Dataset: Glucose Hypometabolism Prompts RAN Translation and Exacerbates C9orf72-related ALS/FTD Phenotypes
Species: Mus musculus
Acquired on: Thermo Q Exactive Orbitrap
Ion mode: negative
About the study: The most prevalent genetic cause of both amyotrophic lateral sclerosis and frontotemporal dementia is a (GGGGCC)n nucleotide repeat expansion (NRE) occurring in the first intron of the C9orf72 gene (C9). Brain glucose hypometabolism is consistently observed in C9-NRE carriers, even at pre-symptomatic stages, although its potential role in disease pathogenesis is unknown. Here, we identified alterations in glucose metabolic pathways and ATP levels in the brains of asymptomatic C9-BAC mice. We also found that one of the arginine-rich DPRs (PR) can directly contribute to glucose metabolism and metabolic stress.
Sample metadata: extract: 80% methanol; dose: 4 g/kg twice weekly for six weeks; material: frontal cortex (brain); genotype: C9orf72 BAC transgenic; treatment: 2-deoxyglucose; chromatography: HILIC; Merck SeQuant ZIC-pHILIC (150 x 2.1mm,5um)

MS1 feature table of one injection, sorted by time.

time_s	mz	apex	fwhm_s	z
682	169.087	1.2e5	568	-
682	452.980	4.3e4	6	-
682	317.057	4.2e4	8	-
682	250.057	4.0e4	14	-
682	533.059	3.9e4	7	-
682	390.998	3.0e4	8	-
683	113.024	3.1e5	27	-
683	293.099	2.4e5	9	-
683	196.028	1.2e5	12	-
683	526.071	3.7e4	5	-
683	87.766	3.2e4	14	-
684	175.012	4.1e5	13	3
684	146.036	3.5e5	13	-
684	234.991	2.8e5	15	-
684	174.708	2.8e5	11	-
684	145.804	2.6e5	9	-
684	504.091	2.2e5	13	-
684	146.034	2.2e5	9	-
684	146.289	2.1e5	9	-
684	650.215	1.0e5	4	-
684	129.032	9.8e4	8	-
684	86.000	4.2e4	11	-
684	359.220	3.7e4	9	-
684	357.134	3.6e4	12	-
684	377.042	3.1e4	15	-
686	634.153	2.0e5	9	-
686	238.020	1.7e5	11	-
686	663.131	1.4e5	8	-
686	193.035	1.1e5	9	-
686	419.009	8.5e4	11	-
686	503.161	6.9e4	5	-
686	679.194	4.1e4	6	-
686	358.863	3.3e4	6	-
687	321.087	1.4e5	22	-
687	116.007	1.2e5	12	-
687	147.020	8.5e4	20	-
687	187.098	6.4e4	11	-
688	202.072	3.0e5	14	-
688	175.042	1.5e5	8	-
688	265.020	1.3e5	12	-
688	378.104	5.6e4	6	-
689	110.985	3.9e5	4	-
689	487.100	2.6e5	8	-
689	478.131	7.0e4	9	-
689	158.046	6.3e4	5	-
689	166.054	4.9e4	11	-
689	428.026	2.8e4	6	-
690	174.966	3.6e5	6	-
690	146.001	1.9e5	4	-
690	563.183	1.0e5	9	-
690	100.040	9.4e4	21	-
690	153.019	6.1e4	9	-
690	391.021	3.7e4	11	-
690	355.979	2.8e4	5	-
691	393.048	3.2e5	20	1
691	330.044	2.0e5	7	-
691	391.032	1.4e5	18	-
691	392.052	7.7e4	7	-
691	284.089	6.4e4	11	-
691	174.775	5.4e4	8	-
691	172.025	5.1e4	9	-
693	301.065	2.8e5	7	-
693	162.020	1.0e5	17	-
693	429.058	7.3e4	9	-
693	193.014	6.1e4	6	-
693	86.025	6.1e4	5	-
693	163.040	5.1e4	8	-
694	123.902	3.7e5	52	-
694	766.107	1.9e5	15	1
694	125.900	1.4e5	34	-
694	620.138	9.6e4	7	-
694	120.035	8.3e4	13	-
694	417.044	8.0e4	6	-
694	450.141	6.9e4	9	-
694	132.238	5.8e4	8	-
694	442.056	5.5e4	5	-
694	205.071	2.8e4	9	-
695	362.077	3.3e5	9	-
695	433.109	1.7e5	9	-
695	127.004	1.1e5	31	-
695	306.047	8.6e4	9	-
695	272.089	7.4e4	8	-
695	313.004	3.5e4	5	-
696	324.057	3.9e5	12	-
696	346.984	3.3e5	13	-
696	241.012	3.2e5	12	-
696	239.087	3.1e5	15	-
696	295.003	1.6e5	9	-
696	310.963	1.5e5	7	-
696	372.980	1.4e5	7	-
696	267.072	1.1e5	9	-
696	303.023	8.5e4	6	-
696	636.199	8.2e4	7	-
696	304.061	8.0e4	6	-
696	83.014	7.9e4	20	-
696	442.972	7.8e4	11	-
696	421.024	7.4e4	6	-
696	316.048	7.1e4	5	-
696	220.028	6.9e4	8	-
696	557.079	6.6e4	7	-
696	372.060	3.6e4	11	-
696	295.093	3.0e4	8	-
697	214.033	4.0e5	12	-
697	302.099	3.4e5	19	-
697	179.049	2.6e5	11	-
697	238.981	2.6e5	12	-
697	122.025	2.6e5	7	-
697	165.040	2.4e5	29	-
697	71.014	2.2e5	17	-
697	369.070	2.1e5	9	-
697	178.992	1.6e5	9	-
697	265.067	1.6e5	8	-
697	132.239	1.3e5	7	-
697	110.981	1.0e5	8	-
697	222.062	9.8e4	8	-
697	320.079	9.4e4	6	-
697	440.051	7.9e4	11	-
697	275.088	7.9e4	9	-
697	121.039	7.4e4	28	-
697	414.092	6.4e4	7	-
697	247.971	3.2e4	19	-
697	247.057	2.7e4	9	-
699	314.994	2.1e5	9	-
699	131.823	1.5e5	11	-
699	154.012	1.5e5	13	-
699	285.979	1.3e5	8	-
699	210.033	1.1e5	24	-
699	229.998	9.9e4	12	-
699	356.952	9.5e4	7	-
699	399.009	9.4e4	7	-
699	377.997	9.1e4	6	-
699	394.067	8.6e4	13	-
699	394.098	7.7e4	9	-
699	380.072	7.6e4	11	-
699	320.987	3.2e4	8	-
699	239.586	3.1e4	12	-
699	399.979	3.1e4	6	-
700	386.097	2.2e5	9	-
700	125.024	2.2e5	18	-
700	342.911	2.1e5	9	-
700	333.005	1.7e5	9	-
700	132.044	1.5e5	8	-
700	190.959	1.3e5	8	-
700	264.934	1.3e5	7	-
700	283.944	1.2e5	7	-
700	229.083	1.1e5	13	-
700	139.015	6.6e4	32	-
700	294.029	6.4e4	17	-
700	230.007	6.1e4	11	-
700	210.910	4.8e4	12	-
701	116.035	3.6e5	89	-
701	418.069	3.4e5	12	1
701	75.009	3.3e5	82	-
701	231.135	3.3e5	12	-
701	369.026	1.9e5	8	-
701	132.040	1.4e5	11	-
701	269.088	1.4e5	15	-
701	390.071	1.3e5	12	-
701	312.094	1.3e5	13	-
701	134.037	1.2e5	7	-
701	378.072	1.2e5	15	-
701	159.030	9.7e4	20	-
701	152.035	9.7e4	29	-
701	322.000	9.6e4	9	-
701	163.025	9.3e4	33	-
701	96.009	8.9e4	38	-
701	376.926	8.7e4	6	-
701	334.970	8.4e4	6	-
701	380.989	7.5e4	11	-
701	244.960	7.2e4	9	-
701	341.051	6.1e4	18	-
701	154.087	5.6e4	23	-
701	388.976	5.4e4	12	-
701	378.933	5.1e4	5	-
701	130.999	4.8e4	20	-
701	238.572	4.7e4	14	-
702	285.073	1.6e5	10	-
702	189.962	1.5e5	11	-
702	344.968	1.3e5	13	-
702	259.057	1.2e5	12	-
702	377.011	1.2e5	9	-
702	179.120	1.2e5	13	-
702	94.990	8.6e4	35	-
702	117.056	7.3e4	24	-
702	300.955	7.1e4	6	-
702	330.059	7.1e4	6	-
702	89.022	6.4e4	30	-
702	284.949	6.4e4	6	-
702	131.071	5.5e4	30	-
702	155.071	5.3e4	8	-
702	242.043	5.1e4	11	-
702	315.060	4.9e4	6	-
702	268.936	4.6e4	9	-
703	278.034	3.9e5	28	-
703	395.063	2.8e5	14	-
703	247.049	2.0e5	16	-
703	321.023	1.4e5	7	-
703	300.997	1.4e5	11	-
703	192.988	1.3e5	12	-
703	385.030	8.7e4	6	-
